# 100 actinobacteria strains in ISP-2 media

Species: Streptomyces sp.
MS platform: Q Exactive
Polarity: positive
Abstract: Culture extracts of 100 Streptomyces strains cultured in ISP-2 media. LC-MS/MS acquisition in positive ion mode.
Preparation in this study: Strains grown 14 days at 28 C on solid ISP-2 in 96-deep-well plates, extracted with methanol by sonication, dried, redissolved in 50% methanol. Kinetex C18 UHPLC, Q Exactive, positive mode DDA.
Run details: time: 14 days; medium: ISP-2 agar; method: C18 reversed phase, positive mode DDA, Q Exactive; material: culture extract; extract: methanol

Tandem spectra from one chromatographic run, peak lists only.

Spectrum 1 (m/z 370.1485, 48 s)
mzs = np.array([131.0493, 149.0597, 159.0442, 177.0546, 178.0579, 178.0863, 194.1022, 253.1181, 254.1019, 254.1221, 280.1175, 310.1263, 352.1380, 370.1472])
intensities = np.array([28, 40, 55, 999, 58, 33, 230, 101, 27, 29, 25, 68, 30, 577])

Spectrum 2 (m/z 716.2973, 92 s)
mzs = np.array([100.0758, 110.0600, 111.0440, 123.0440, 128.0706, 138.0550, 146.0812, 147.0846, 236.0918, 268.1181, 286.1284, 304.1391, 305.1425, 307.1652])
intensities = np.array([25, 28, 44, 36, 120, 26, 826, 34, 25, 25, 84, 999, 111, 19])

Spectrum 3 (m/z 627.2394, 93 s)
mzs = np.array([117.0546, 144.0655, 154.0861, 172.0968, 177.0546, 182.0812, 192.0866, 200.0917, 201.0952, 225.0757, 242.1024, 260.1129, 261.1164, 368.1338])
intensities = np.array([17, 140, 17, 18, 156, 18, 73, 999, 59, 11, 22, 297, 24, 27])

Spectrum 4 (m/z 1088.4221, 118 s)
mzs = np.array([103.0755, 109.0284, 123.0441, 127.0390, 145.0495, 163.0599, 211.0965, 229.1071, 230.1106, 247.1176, 248.1211, 271.0818, 325.1130, 409.1704])
intensities = np.array([11, 23, 18, 128, 100, 17, 59, 346, 17, 999, 48, 11, 22, 18])

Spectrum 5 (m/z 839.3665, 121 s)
mzs = np.array([177.0548, 197.0808, 240.1230, 328.1505, 394.1606, 439.1821, 467.1761, 493.1930, 590.2460, 607.2720, 608.2761, 706.2938, 723.3193, 724.3214])
intensities = np.array([105, 73, 90, 104, 106, 78, 105, 355, 172, 999, 175, 80, 420, 106])

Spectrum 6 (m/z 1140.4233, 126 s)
mzs = np.array([144.0655, 159.0440, 177.0546, 178.0580, 194.1023, 200.0916, 242.1023, 260.1129, 261.1162, 304.1387, 370.1497, 371.1534, 629.2551, 630.2589])
intensities = np.array([171, 14, 323, 16, 207, 96, 14, 999, 43, 20, 356, 31, 172, 27])

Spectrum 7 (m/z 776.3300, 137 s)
mzs = np.array([131.0815, 211.1077, 214.1073, 285.1193, 294.1448, 309.1446, 312.1553, 321.1404, 327.1550, 340.1504, 341.1536, 428.2029, 456.1975, 660.2844])
intensities = np.array([152, 187, 169, 227, 110, 126, 999, 290, 296, 999, 107, 519, 605, 142])

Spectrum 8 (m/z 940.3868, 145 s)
mzs = np.array([109.0284, 117.0910, 123.0440, 127.0390, 145.0495, 225.1122, 243.1227, 244.1260, 261.1333, 262.1364])
intensities = np.array([35, 15, 22, 166, 87, 67, 500, 42, 999, 76])

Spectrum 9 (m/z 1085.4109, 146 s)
mzs = np.array([109.0285, 117.0909, 123.0439, 127.0390, 145.0495, 146.0813, 163.0600, 225.1122, 243.1227, 244.1262, 261.1332, 262.1367, 304.1393, 325.1132])
intensities = np.array([42, 14, 14, 187, 164, 11, 24, 65, 534, 29, 999, 55, 32, 21])

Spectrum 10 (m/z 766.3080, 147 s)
mzs = np.array([127.0391, 138.0545, 145.0499, 243.1226, 244.1268, 261.1332, 262.1364, 326.1209, 463.1785, 464.1827, 586.2484, 706.2881, 711.3460, 766.3103])
intensities = np.array([11, 6, 6, 16, 8, 27, 11, 42, 130, 11, 13, 6, 6, 999])

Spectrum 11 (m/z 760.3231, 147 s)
mzs = np.array([100.0756, 110.0600, 111.0440, 123.0440, 127.0390, 128.0705, 146.0811, 147.0845, 243.1227, 261.1331, 268.1176, 286.1284, 304.1390, 305.1421])
intensities = np.array([21, 28, 46, 39, 33, 99, 757, 23, 80, 109, 28, 77, 999, 75])

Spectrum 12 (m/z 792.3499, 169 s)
mzs = np.array([109.0284, 113.0960, 123.0440, 127.0389, 131.1066, 141.0546, 145.0495, 239.1277, 257.1383, 258.1418, 275.1488, 276.1523])
intensities = np.array([60, 61, 74, 232, 29, 24, 123, 75, 670, 48, 999, 75])

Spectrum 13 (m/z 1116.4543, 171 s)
mzs = np.array([109.0285, 113.0961, 123.0439, 127.0390, 131.1067, 145.0495, 163.0601, 239.1277, 257.1383, 258.1420, 271.0812, 275.1488, 276.1523, 325.1129])
intensities = np.array([30, 31, 16, 138, 13, 106, 16, 77, 431, 18, 12, 999, 50, 18])

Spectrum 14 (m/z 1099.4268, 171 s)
mzs = np.array([109.0285, 113.0961, 127.0390, 131.1064, 145.0495, 146.0810, 163.0603, 239.1276, 257.1383, 258.1422, 271.0812, 275.1488, 276.1521, 304.1392])
intensities = np.array([42, 41, 205, 16, 139, 40, 22, 67, 523, 35, 15, 999, 49, 66])

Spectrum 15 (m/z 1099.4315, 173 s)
mzs = np.array([109.0284, 113.0960, 123.0439, 127.0390, 128.0705, 145.0495, 146.0812, 163.0601, 239.1278, 257.1383, 258.1422, 275.1488, 276.1522, 304.1391])
intensities = np.array([38, 15, 22, 212, 17, 161, 93, 26, 71, 560, 31, 999, 66, 122])

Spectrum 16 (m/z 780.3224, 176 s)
mzs = np.array([146.0812, 261.1275, 275.1493, 286.1293, 304.1391, 326.1209, 466.1926, 477.1942, 478.1998, 595.1946, 600.2638, 720.3069, 721.3076, 780.3258])
intensities = np.array([15, 8, 9, 9, 11, 24, 15, 107, 13, 10, 17, 42, 9, 999])

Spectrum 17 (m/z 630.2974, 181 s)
mzs = np.array([109.0285, 113.0961, 123.0441, 127.0390, 131.1066, 141.0546, 145.0495, 239.1279, 257.1383, 258.1416, 275.1489, 276.1524])
intensities = np.array([50, 48, 134, 218, 35, 60, 98, 54, 464, 33, 999, 87])

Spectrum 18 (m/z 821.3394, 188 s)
mzs = np.array([159.1168, 166.0611, 183.0876, 187.1119, 209.0668, 227.0775, 259.0493, 362.1057, 394.1327, 452.1891, 470.1995, 484.2161, 502.2254, 728.2946])
intensities = np.array([250, 69, 999, 228, 557, 922, 186, 135, 252, 125, 289, 81, 158, 91])

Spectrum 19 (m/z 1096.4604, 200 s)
mzs = np.array([111.0440, 126.0549, 128.0706, 146.0812, 159.1169, 187.1117, 273.1079, 286.1283, 304.1391, 305.1424, 307.0959, 406.2010, 424.2117, 456.2381])
intensities = np.array([43, 205, 92, 727, 43, 98, 49, 75, 999, 61, 152, 49, 71, 46])

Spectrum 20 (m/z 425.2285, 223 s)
mzs = np.array([116.0706, 166.1227, 167.1259, 197.0808, 212.1278, 282.1699, 283.1734, 309.1808, 310.1842, 407.2184, 425.2283])
intensities = np.array([39, 411, 24, 28, 11, 407, 34, 999, 111, 11, 241])

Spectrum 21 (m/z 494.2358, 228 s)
mzs = np.array([197.0784, 227.1042, 259.1302, 265.1409, 294.1673, 357.2032, 369.1681, 389.2297, 401.1934, 402.1966, 418.2195, 433.2196, 434.2234, 494.2355])
intensities = np.array([999, 105, 75, 59, 43, 78, 72, 285, 344, 55, 54, 962, 110, 244])

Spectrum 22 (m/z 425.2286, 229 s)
mzs = np.array([116.0705, 137.0594, 166.1226, 167.1255, 196.0967, 197.0806, 212.1274, 266.1379, 282.1699, 283.1731, 309.1808, 310.1841, 407.2164, 425.2281])
intensities = np.array([52, 18, 501, 26, 12, 25, 23, 11, 575, 44, 999, 106, 27, 340])

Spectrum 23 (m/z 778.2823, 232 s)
mzs = np.array([159.1169, 187.1117, 430.1837, 478.2203, 479.2239, 480.2357, 495.2475, 510.2463, 511.2497, 527.2728, 528.2769, 571.2628, 572.2661, 641.2510])
intensities = np.array([24, 34, 61, 210, 35, 110, 37, 999, 171, 149, 24, 174, 35, 25])

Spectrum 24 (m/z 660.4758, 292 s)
mzs = np.array([265.2279, 282.2541, 283.2566, 343.3097, 360.3364, 361.3203, 378.3481, 379.3498, 522.1770, 554.2049, 623.4799, 642.4659, 643.4689, 660.4760])
intensities = np.array([13, 107, 10, 7, 8, 11, 67, 9, 10, 10, 11, 68, 19, 999])

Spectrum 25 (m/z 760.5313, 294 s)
mzs = np.array([282.2541, 378.3479, 600.4589, 622.4786, 640.4896, 658.5007, 662.5095, 663.5139, 680.5215, 681.5248, 698.5300, 742.5213, 743.5240, 760.5320])
intensities = np.array([55, 49, 80, 80, 65, 54, 71, 18, 134, 33, 32, 113, 24, 999])

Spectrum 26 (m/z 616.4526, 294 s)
mzs = np.array([226.2164, 265.2275, 282.2540, 283.2574, 329.2952, 360.3371, 361.3210, 378.3479, 379.3511, 554.4532, 580.4316, 598.4426, 599.4466, 616.4530])
intensities = np.array([9, 15, 104, 8, 6, 6, 8, 83, 10, 8, 9, 86, 16, 999])

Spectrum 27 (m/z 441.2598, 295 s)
mzs = np.array([166.1227, 197.0805, 280.2748, 282.1700, 303.2430, 307.2740, 325.2123, 326.2156, 346.2854, 371.2728, 377.3276, 378.3306, 410.2838, 441.2604])
intensities = np.array([416, 30, 30, 218, 62, 89, 999, 111, 130, 110, 725, 79, 58, 146])

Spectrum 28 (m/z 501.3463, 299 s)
mzs = np.array([188.0739, 219.1161, 226.2165, 265.2273, 283.2379, 284.2414, 290.2477, 296.2696, 413.2830, 431.2936, 432.2973, 470.3047, 471.3088, 501.3470])
intensities = np.array([19, 14, 17, 21, 163, 14, 14, 73, 21, 199, 29, 82, 11, 999])

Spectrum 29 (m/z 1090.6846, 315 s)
mzs = np.array([656.4856, 730.5262, 756.5021, 986.6745, 1010.6660, 1028.6670, 1029.6869, 1045.6902, 1046.6995, 1047.6951, 1054.6526, 1072.6566, 1073.6642, 1090.6887])
intensities = np.array([51, 63, 65, 52, 101, 243, 69, 117, 861, 169, 143, 334, 90, 999])

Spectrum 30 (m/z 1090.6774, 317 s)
mzs = np.array([224.1761, 296.2706, 656.4872, 986.6752, 1010.6586, 1028.6628, 1029.6873, 1045.6799, 1046.6991, 1047.7073, 1054.6539, 1072.6544, 1073.6669, 1090.6855])
intensities = np.array([111, 83, 71, 73, 63, 270, 58, 47, 689, 213, 104, 359, 107, 999])

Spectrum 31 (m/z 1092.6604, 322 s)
mzs = np.array([346.3222, 392.3279, 986.6557, 1004.6584, 1012.6556, 1020.6534, 1030.6753, 1031.6796, 1047.6804, 1048.6886, 1049.6949, 1056.6534, 1074.6670, 1075.6678])
intensities = np.array([407, 229, 113, 109, 152, 141, 518, 124, 178, 999, 281, 262, 538, 153])

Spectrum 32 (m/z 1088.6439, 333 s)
mzs = np.array([360.3375, 378.3481, 406.3430, 954.6622, 972.6713, 982.6591, 990.6202, 998.6519, 1000.6678, 1016.6648, 1026.6476, 1044.6614, 1045.6658, 1070.6429])
intensities = np.array([999, 260, 760, 278, 251, 415, 267, 318, 724, 406, 490, 894, 201, 241])

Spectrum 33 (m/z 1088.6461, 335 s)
mzs = np.array([360.3375, 378.3487, 406.3428, 450.3320, 954.6653, 972.6687, 982.6575, 998.6496, 1000.6660, 1016.6667, 1026.6473, 1044.6738, 1045.6658, 1070.6558])
intensities = np.array([999, 269, 805, 181, 319, 213, 473, 332, 658, 282, 468, 855, 222, 245])

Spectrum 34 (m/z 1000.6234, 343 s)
mzs = np.array([878.6117, 896.6205, 897.6247, 920.6191, 921.6257, 938.6309, 939.6332, 956.6411, 957.6445, 964.6017, 982.6183, 982.6976, 983.6149, 1000.6285])
intensities = np.array([56, 207, 52, 191, 50, 455, 123, 999, 318, 127, 283, 112, 79, 752])

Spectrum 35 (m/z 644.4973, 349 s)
mzs = np.array([123.1166, 290.2841, 315.2794, 329.2950, 346.3218, 347.3253, 360.3372, 446.3734, 644.5001])
intensities = np.array([5, 10, 12, 22, 410, 50, 7, 9, 999])

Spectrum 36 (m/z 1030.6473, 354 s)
mzs = np.array([926.6317, 950.6309, 951.6329, 968.6416, 969.6450, 985.6771, 986.6536, 987.6559, 994.6206, 995.6251, 1011.6491, 1012.6312, 1013.6353, 1030.6426])
intensities = np.array([85, 180, 46, 439, 71, 240, 835, 196, 201, 56, 48, 370, 98, 999])

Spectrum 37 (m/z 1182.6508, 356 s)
mzs = np.array([174.1238, 242.1863, 244.1657, 288.1918, 356.2546, 596.3907, 818.5314, 1048.6624, 1066.6724, 1067.6760, 1084.6831, 1085.6863, 1102.6936, 1103.6969])
intensities = np.array([65, 123, 67, 146, 51, 60, 69, 85, 358, 106, 999, 327, 300, 91])

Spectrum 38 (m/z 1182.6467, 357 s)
mzs = np.array([174.1237, 242.1862, 244.1654, 288.1917, 578.3804, 596.3903, 818.5306, 1048.6617, 1066.6724, 1067.6757, 1084.6826, 1085.6863, 1102.6930, 1103.6976])
intensities = np.array([56, 121, 61, 128, 52, 53, 77, 72, 327, 95, 999, 275, 286, 83])

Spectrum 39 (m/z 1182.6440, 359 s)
mzs = np.array([174.1237, 242.1863, 244.1656, 288.1915, 578.3802, 596.3911, 818.5309, 1048.6616, 1066.6714, 1067.6746, 1084.6825, 1085.6855, 1102.6934, 1103.6964])
intensities = np.array([70, 113, 54, 120, 75, 60, 86, 81, 329, 100, 999, 312, 272, 79])

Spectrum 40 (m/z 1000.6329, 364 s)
mzs = np.array([320.3067, 666.8878, 896.6152, 920.6191, 938.6298, 939.6302, 946.5959, 956.6406, 957.6436, 964.6044, 965.6168, 968.6620, 982.6141, 983.6230])
intensities = np.array([256, 53, 212, 288, 606, 160, 123, 999, 326, 198, 62, 114, 576, 208])

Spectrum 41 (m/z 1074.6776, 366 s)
mzs = np.array([345.3264, 970.6877, 994.6577, 995.6598, 1011.6904, 1012.6693, 1013.6704, 1029.7025, 1030.6971, 1031.6990, 1038.6482, 1056.6603, 1057.6611, 1074.6836])
intensities = np.array([57, 129, 132, 47, 45, 354, 129, 141, 935, 287, 154, 307, 93, 999])

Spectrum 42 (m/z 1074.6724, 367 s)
mzs = np.array([952.6460, 970.6770, 994.6568, 995.6588, 1012.6679, 1013.6716, 1029.7034, 1030.6904, 1031.6940, 1038.6470, 1039.6462, 1056.6586, 1057.6611, 1074.6788])
intensities = np.array([46, 119, 150, 51, 365, 116, 156, 898, 259, 169, 50, 334, 127, 999])

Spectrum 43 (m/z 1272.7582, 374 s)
mzs = np.array([440.3633, 756.5524, 1022.6656, 1040.6774, 1058.6874, 1076.6981, 1077.7052, 1084.6672, 1094.7087, 1102.6775, 1120.6881, 1121.6907, 1138.6990, 1139.7020])
intensities = np.array([405, 327, 485, 634, 726, 909, 233, 404, 354, 688, 999, 272, 805, 238])

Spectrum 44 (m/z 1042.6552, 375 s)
mzs = np.array([884.6377, 938.6681, 944.6591, 962.6342, 980.6423, 981.6448, 988.6476, 997.6760, 998.6777, 999.6794, 1006.6279, 1024.6354, 1025.6385, 1042.6613])
intensities = np.array([57, 112, 73, 157, 326, 83, 73, 55, 858, 226, 170, 335, 101, 999])

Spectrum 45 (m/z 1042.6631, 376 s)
mzs = np.array([884.6363, 938.6702, 944.6591, 962.6418, 980.6526, 981.6511, 988.6476, 998.6855, 999.6890, 1006.6406, 1007.6445, 1024.6453, 1025.6466, 1042.6713])
intensities = np.array([68, 125, 77, 147, 261, 84, 83, 871, 297, 151, 50, 277, 97, 999])

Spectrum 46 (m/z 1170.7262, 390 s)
mzs = np.array([440.3631, 756.5523, 1022.6657, 1040.6774, 1058.6875, 1076.6986, 1084.6663, 1094.7096, 1102.6771, 1120.6882, 1121.6897, 1138.6990, 1139.7039, 1170.7239])
intensities = np.array([297, 328, 344, 747, 852, 952, 410, 517, 693, 999, 279, 962, 287, 275])

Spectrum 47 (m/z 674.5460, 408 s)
mzs = np.array([137.1325, 306.3159, 345.3264, 375.3558, 376.3686, 377.3720, 476.4211, 604.4929, 674.5468])
intensities = np.array([6, 7, 42, 8, 162, 15, 12, 15, 999])

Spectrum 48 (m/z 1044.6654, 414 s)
mzs = np.array([903.6484, 904.6540, 921.6610, 922.6621, 964.6467, 982.6567, 983.6652, 999.6913, 1000.6705, 1001.6695, 1008.6375, 1026.6492, 1027.6506, 1044.6631])
intensities = np.array([90, 83, 164, 112, 146, 323, 78, 178, 723, 183, 186, 373, 99, 999])

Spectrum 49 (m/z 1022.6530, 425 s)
mzs = np.array([882.6171, 900.6267, 908.4889, 918.6405, 942.6447, 960.6520, 961.6562, 978.6616, 979.6649, 986.6315, 987.6279, 1004.6380, 1005.6500, 1022.6513])
intensities = np.array([37, 22, 71, 93, 73, 221, 46, 999, 269, 41, 23, 97, 22, 770])

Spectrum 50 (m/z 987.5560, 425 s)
mzs = np.array([150.0914, 183.1492, 211.1441, 273.1234, 293.1495, 386.2073, 388.2230, 418.1971, 438.2389, 485.2760, 537.3079, 678.3492, 777.4189, 944.6561])
intensities = np.array([999, 82, 172, 106, 275, 172, 473, 57, 70, 67, 42, 68, 49, 173])

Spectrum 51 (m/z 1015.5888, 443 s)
mzs = np.array([150.0914, 183.1492, 211.1441, 287.1391, 291.1701, 293.1494, 388.2233, 389.2250, 400.2233, 432.2122, 438.2379, 513.3069, 692.3651, 805.4478])
intensities = np.array([999, 94, 170, 120, 46, 272, 535, 50, 305, 49, 86, 52, 56, 54])

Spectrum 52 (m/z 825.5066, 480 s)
mzs = np.array([248.1259, 378.2607, 408.2356, 409.2401, 422.2511, 423.2546, 426.2461, 427.2499, 440.2617, 441.2653, 454.2781, 565.5190, 665.4003, 825.5078])
intensities = np.array([99, 64, 657, 64, 563, 78, 646, 92, 840, 64, 68, 392, 108, 999])

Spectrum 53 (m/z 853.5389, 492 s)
mzs = np.array([262.1413, 280.1518, 378.2616, 422.2513, 423.2547, 436.2669, 437.2703, 440.2618, 441.2651, 454.2774, 455.2807, 593.5502, 679.4141, 853.5394])
intensities = np.array([92, 59, 50, 591, 64, 555, 62, 614, 69, 708, 75, 61, 99, 999])

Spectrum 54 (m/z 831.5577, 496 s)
mzs = np.array([120.0656, 139.1117, 180.1385, 194.1541, 198.1488, 212.1645, 226.1438, 230.1750, 240.1595, 241.1629, 244.1544, 254.1752, 258.1700, 276.1805])
intensities = np.array([90, 56, 51, 73, 181, 264, 656, 63, 999, 73, 240, 122, 301, 66])

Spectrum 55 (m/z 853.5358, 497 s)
mzs = np.array([262.1422, 422.2514, 426.2468, 436.2668, 440.2620, 454.2776, 455.2820, 468.2907, 581.2428, 593.5505, 594.5545, 668.4532, 679.4135, 853.5394])
intensities = np.array([75, 456, 110, 507, 518, 480, 76, 99, 103, 580, 101, 69, 73, 999])

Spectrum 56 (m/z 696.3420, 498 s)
mzs = np.array([337.0237, 393.0866, 469.1187, 525.1800, 526.1838, 581.2430, 582.2465, 637.3054, 638.3086])
intensities = np.array([17, 34, 24, 286, 42, 999, 157, 293, 59])

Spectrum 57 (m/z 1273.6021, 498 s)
mzs = np.array([127.8914, 139.9999, 290.7781, 390.4812, 519.6612, 525.1802, 581.2432, 582.2463, 637.3052, 638.3061, 867.5534, 873.8782, 1140.6852, 1162.4745])
intensities = np.array([27, 28, 29, 29, 27, 278, 999, 124, 270, 54, 41, 29, 35, 31])

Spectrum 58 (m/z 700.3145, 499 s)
mzs = np.array([123.0415, 123.0797, 659.2875, 660.2906, 700.3141])
intensities = np.array([22, 12, 999, 233, 170])

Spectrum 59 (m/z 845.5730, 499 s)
mzs = np.array([102.0549, 111.1168, 120.0655, 139.1116, 194.1539, 212.1644, 222.1488, 230.1750, 240.1593, 241.1628, 258.1699, 276.1805, 323.1964, 497.3220])
intensities = np.array([28, 28, 62, 42, 70, 300, 33, 69, 999, 63, 337, 68, 42, 48])

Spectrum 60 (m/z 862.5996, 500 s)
mzs = np.array([120.0655, 139.1117, 194.1539, 212.1644, 230.1750, 240.1594, 241.1628, 258.1700, 276.1804, 414.2847, 479.3120, 497.3224, 515.3325, 671.4477])
intensities = np.array([48, 33, 58, 232, 59, 999, 57, 341, 81, 43, 30, 70, 34, 32])

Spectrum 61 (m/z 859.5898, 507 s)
mzs = np.array([120.0655, 139.1117, 194.1539, 212.1645, 226.1438, 226.1802, 230.1751, 240.1594, 241.1627, 254.1750, 258.1701, 272.1857, 276.1808, 323.1967])
intensities = np.array([85, 47, 80, 301, 64, 73, 83, 999, 47, 218, 363, 81, 73, 47])

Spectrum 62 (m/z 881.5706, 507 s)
mzs = np.array([262.1413, 422.2507, 436.2668, 437.2702, 440.2631, 450.2827, 451.2856, 454.2776, 455.2824, 468.2934, 469.2968, 482.3094, 707.4466, 881.5706])
intensities = np.array([69, 68, 501, 58, 76, 463, 71, 537, 91, 512, 76, 76, 85, 999])

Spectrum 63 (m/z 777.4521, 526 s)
mzs = np.array([123.0414, 158.0830, 193.8780, 206.0011, 366.4263, 412.4516, 462.9410, 501.2129, 532.2343, 691.6273, 710.1562, 745.4276, 777.4529])
intensities = np.array([20, 23, 21, 22, 22, 22, 21, 22, 22, 23, 21, 33, 999])

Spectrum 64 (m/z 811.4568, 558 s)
mzs = np.array([127.9107, 146.1319, 252.2247, 729.4545, 730.4615, 737.4233, 751.4369, 752.4432, 757.4045, 811.4581])
intensities = np.array([20, 20, 21, 179, 30, 53, 313, 61, 22, 999])

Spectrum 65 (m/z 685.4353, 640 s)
mzs = np.array([111.1205, 123.0417, 129.9592, 137.0574, 173.0397, 180.0712, 181.0835, 204.9706, 209.0780, 237.1094, 251.1254, 313.8909, 529.1625, 685.4358])
intensities = np.array([53, 240, 58, 67, 57, 49, 76, 54, 93, 90, 64, 64, 57, 999])
